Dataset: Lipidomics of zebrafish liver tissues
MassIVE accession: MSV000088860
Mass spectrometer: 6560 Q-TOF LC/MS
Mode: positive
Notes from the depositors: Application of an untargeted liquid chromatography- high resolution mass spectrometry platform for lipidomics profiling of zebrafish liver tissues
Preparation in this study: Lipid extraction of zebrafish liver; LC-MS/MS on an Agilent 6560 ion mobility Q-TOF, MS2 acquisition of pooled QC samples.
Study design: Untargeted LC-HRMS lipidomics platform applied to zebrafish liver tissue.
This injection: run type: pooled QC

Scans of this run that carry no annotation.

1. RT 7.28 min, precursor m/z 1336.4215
355.069 999
371.100 371
429.088 321
445.116 279
356.076 229
503.112 225
430.096 215
838.673 180
337.112 166
369.122 161
281.053 140
799.172 140
464.132 103
222.087 91
415.034 89
432.079 88
207.032 80
667.178 79
566.048 65
1038.633 60
742.188 49
266.999 49
818.209 42
342.014 35

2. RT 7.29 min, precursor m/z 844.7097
184.074 999
664.660 602
646.637 444
281.052 394
284.050 236
356.087 194
383.365 186
682.664 186
185.076 167
384.377 157
343.011 156
590.518 151
225.055 151
74.050 136
268.994 134
358.069 124
371.099 118
224.064 118
663.644 118
277.218 112
826.705 112
373.096 111
283.050 107
149.063 97
662.676 96
446.124 96
792.624 96
376.097 90
588.484 89
253.137 83
355.071 80
254.271 79
73.048 71
786.587 67
186.076 59
357.058 56

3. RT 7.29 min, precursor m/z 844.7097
184.074 999
373.103 608
682.666 494
445.126 481
297.080 389
664.656 289
588.472 272
826.702 233
374.105 221
504.335 191
223.084 185
183.104 174
504.098 167
207.999 161
431.085 160
432.080 158
355.067 142
623.044 141
253.169 135
645.619 125
429.081 120
383.372 115
838.684 113
589.762 107
384.363 104
430.083 91
837.689 71
663.599 58

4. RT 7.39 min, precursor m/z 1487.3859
429.087 999
503.103 768
282.050 710
356.073 660
355.070 604
281.052 560
430.088 458
445.123 407
372.102 358
431.085 307
374.098 276
342.021 274
371.103 256
297.099 252
223.062 223
372.117 220
75.053 216
415.036 199
520.129 191
373.148 178
446.125 155
370.123 153
505.108 149
357.060 142
580.111 140
504.108 134
521.128 128
147.065 126
369.119 122
268.995 112
447.126 96
1172.271 86
430.270 81
431.410 76
489.149 53
208.029 49

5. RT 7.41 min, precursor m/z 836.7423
563.464 999
184.072 429
571.473 346
523.473 270
251.204 235
279.287 192
137.129 169
185.994 168
95.085 149
778.607 148
526.338 134
147.155 134
235.204 133
551.503 131
654.036 122
803.539 121
184.844 119
564.461 116
305.211 112
569.453 108
673.577 108
185.072 106
652.537 106
231.161 99
542.422 91
654.610 89
565.486 83
552.503 81
591.489 81
545.464 77
230.146 74
243.210 67
278.281 54
651.534 53
543.491 52
592.513 42

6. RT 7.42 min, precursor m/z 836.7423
836.731 999
651.533 718
523.472 682
819.694 584
591.499 509
563.466 365
551.504 335
778.619 292
819.641 261
825.705 238
569.453 200
783.698 196
592.501 195
565.493 190
571.474 186
495.385 173
521.467 167
673.617 165
549.496 151
259.208 147
185.074 130
653.601 116
518.427 100
597.477 77
524.468 58

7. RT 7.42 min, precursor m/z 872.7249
184.074 999
357.059 117
589.473 85
608.455 71
185.078 66
86.095 39
430.378 28
468.383 25

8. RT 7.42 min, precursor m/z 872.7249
872.717 999
329.152 215
692.666 144
590.489 113
545.417 105
589.482 95
184.075 95
297.239 83
578.522 55
248.177 29
446.131 22

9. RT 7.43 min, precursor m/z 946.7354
281.049 999
73.047 903
355.071 791
374.104 775
633.574 737
429.095 573
665.494 540
551.505 444
93.072 393
221.081 388
608.487 377
343.150 366
667.539 210
223.066 206
351.228 174
664.505 167
430.090 139
652.487 100
349.277 98

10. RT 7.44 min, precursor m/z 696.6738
661.615 999
313.271 396
341.304 330
423.389 231
678.675 206
395.349 203
109.098 192
250.984 185
633.565 156
396.353 141
349.346 134
265.269 116
95.084 114
397.363 109
327.226 108
340.288 107
369.330 104
165.162 99
662.617 77
69.070 64
147.117 29

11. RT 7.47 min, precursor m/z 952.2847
355.071 999
281.051 504
371.101 451
429.090 426
445.122 253
356.071 163
341.018 162
221.085 137
223.064 137
297.082 131
430.094 128
342.017 123
73.047 118
372.099 114
93.069 105
279.268 84
504.110 73
503.108 65
357.067 57
415.032 57
295.105 54
416.039 54
431.090 51
293.218 37
327.228 37
147.063 36
282.051 35
298.082 33
266.994 31
505.107 31
935.769 31
869.660 27
229.079 27
296.098 25
283.045 24
207.030 24

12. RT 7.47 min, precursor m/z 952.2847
371.101 999
355.071 384
445.119 286
281.050 269
223.064 220
297.083 161
372.104 155
446.121 143
503.110 125
429.088 108
341.015 91
430.090 63
221.088 59
295.107 54
651.152 50
356.067 46
355.714 42
73.047 41
626.029 33
893.693 32
863.627 32
590.524 30
866.722 28
504.107 24
224.060 24
107.084 24
935.501 24
431.086 24
282.051 22

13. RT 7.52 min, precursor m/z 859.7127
184.071 999
859.716 193
121.100 178
81.069 140
83.084 124
576.513 112
635.324 100
183.102 92
367.284 88
718.672 68
603.534 49

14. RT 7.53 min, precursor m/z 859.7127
184.073 999
800.529 453
497.873 424
397.386 280

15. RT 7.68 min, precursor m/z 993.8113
649.517 999
175.145 487
311.232 313
977.751 260
789.586 208
367.259 200
412.313 198
105.068 195
714.087 163
675.517 161
575.487 160
621.494 111
149.135 109
299.176 101
639.511 39

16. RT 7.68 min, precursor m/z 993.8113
649.512 999
625.514 507
694.567 439
637.466 385
115.086 279
695.503 255
339.296 250
227.138 224
211.143 129

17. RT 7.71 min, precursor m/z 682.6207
143.017 999
89.005 163
115.020 151
222.150 53
413.310 52
505.379 51
357.262 38
284.323 29

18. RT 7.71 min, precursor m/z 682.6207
413.307 999
115.022 263
89.007 217
143.017 189
427.359 83
143.114 47
266.140 33

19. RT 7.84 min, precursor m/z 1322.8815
371.101 999
355.070 736
429.088 440
445.118 308
341.015 256
281.051 225
430.089 166
961.391 152
221.083 125
282.056 117
295.108 93
356.067 78
223.061 75
503.108 68
266.998 55
342.023 53
372.102 47
297.081 42
190.998 34
357.061 22
224.064 21

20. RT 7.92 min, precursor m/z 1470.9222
429.089 999
371.103 795
372.095 390
355.072 367
503.108 251
445.122 241
281.051 235
446.121 147
207.028 137
356.065 132
222.082 115
369.124 97
430.078 40

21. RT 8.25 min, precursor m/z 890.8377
591.533 999
355.073 595
183.101 546
563.539 414
431.087 404
605.544 361
83.083 325
589.517 318
590.524 308
73.046 221
308.263 201
123.117 183
618.602 176
577.529 174
429.090 156
340.294 134
592.574 105
593.551 76
109.103 72
605.588 47

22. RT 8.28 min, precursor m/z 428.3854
165.090 999
163.111 328
175.110 230
161.094 181
188.148 180
73.045 175
233.151 156
215.144 110
401.345 106
205.119 100
235.175 95
289.222 90
317.244 86
165.160 80
270.241 72
137.128 61
177.096 50
261.179 49
373.309 48
97.100 46
219.141 46
331.262 25

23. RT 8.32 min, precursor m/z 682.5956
115.021 999
413.308 844
89.060 291
143.018 261
665.460 219
337.274 206
664.475 150
411.375 145
513.310 116

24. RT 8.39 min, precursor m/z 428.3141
165.093 999
149.098 744
69.069 712
150.124 706
345.276 499
163.113 448
229.157 408
341.017 396
175.108 388
317.248 365
178.091 349
401.343 347
372.185 308
219.138 306
411.361 192
303.228 175
195.120 113

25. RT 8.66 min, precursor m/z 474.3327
446.950 999
133.084 345
87.042 305
419.931 183
203.104 159
341.301 83

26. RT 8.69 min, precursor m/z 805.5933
184.071 999
129.068 277
591.266 193
314.340 180
72.068 160
121.050 95
690.193 82
142.122 75
458.885 67
71.083 51
229.143 49

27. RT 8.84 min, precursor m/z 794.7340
132.103 999
567.291 235
653.537 228
521.453 170
709.313 144
467.407 143
227.086 124
654.344 117
339.153 94
115.097 69
549.487 51

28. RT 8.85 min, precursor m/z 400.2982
99.044 999
100.112 973
208.059 698
135.079 582
255.009 339

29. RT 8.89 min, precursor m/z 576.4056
227.079 999
298.348 847
140.079 769
203.089 699
414.836 549
133.087 383
181.099 360
311.261 358
177.109 245
545.329 180
299.161 78

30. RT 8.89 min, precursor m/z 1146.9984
165.090 999
429.374 117
135.116 90
205.122 82
875.704 56
719.632 53
717.615 51
223.082 41
367.331 38
520.139 38
369.347 34
247.167 28
207.134 24
429.083 23

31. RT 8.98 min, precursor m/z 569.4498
89.061 999
69.032 522
201.113 398
76.076 291
125.058 233
177.112 179
121.049 151
535.342 119
210.069 115
454.363 67

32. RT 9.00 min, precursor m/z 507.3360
209.116 999
251.163 535
431.242 128
449.254 125
281.177 92
117.090 88
73.064 85
223.131 84
291.147 71
241.137 65
448.345 30

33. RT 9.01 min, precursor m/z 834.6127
133.086 999
184.072 693
535.472 393
537.482 353
834.606 276
193.089 159
640.657 148
799.719 109
342.018 107
589.525 103
561.492 86
618.311 84
355.070 50
487.207 47

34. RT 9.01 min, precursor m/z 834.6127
184.070 999
635.384 576
818.575 328
575.507 296

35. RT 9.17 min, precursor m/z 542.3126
199.096 999
333.242 802
542.317 435
143.069 398
125.061 201

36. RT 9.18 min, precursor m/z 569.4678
371.227 999
76.074 341
133.084 290
515.443 272
183.102 268
135.083 135
553.436 118
89.060 95
306.174 54

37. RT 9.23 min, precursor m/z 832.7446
184.072 999
520.272 212
573.494 186
383.228 175
572.544 171
374.231 155
327.204 130
355.064 118
575.506 100
815.491 99
485.441 89
263.239 68
628.299 67
374.382 46

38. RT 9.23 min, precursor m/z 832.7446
184.074 999
270.313 420
175.117 391
397.380 307
573.484 108

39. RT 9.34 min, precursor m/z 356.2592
168.093 999
279.158 339
103.039 284
211.065 79

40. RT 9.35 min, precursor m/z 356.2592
73.046 999
83.084 949
339.201 257
323.248 195
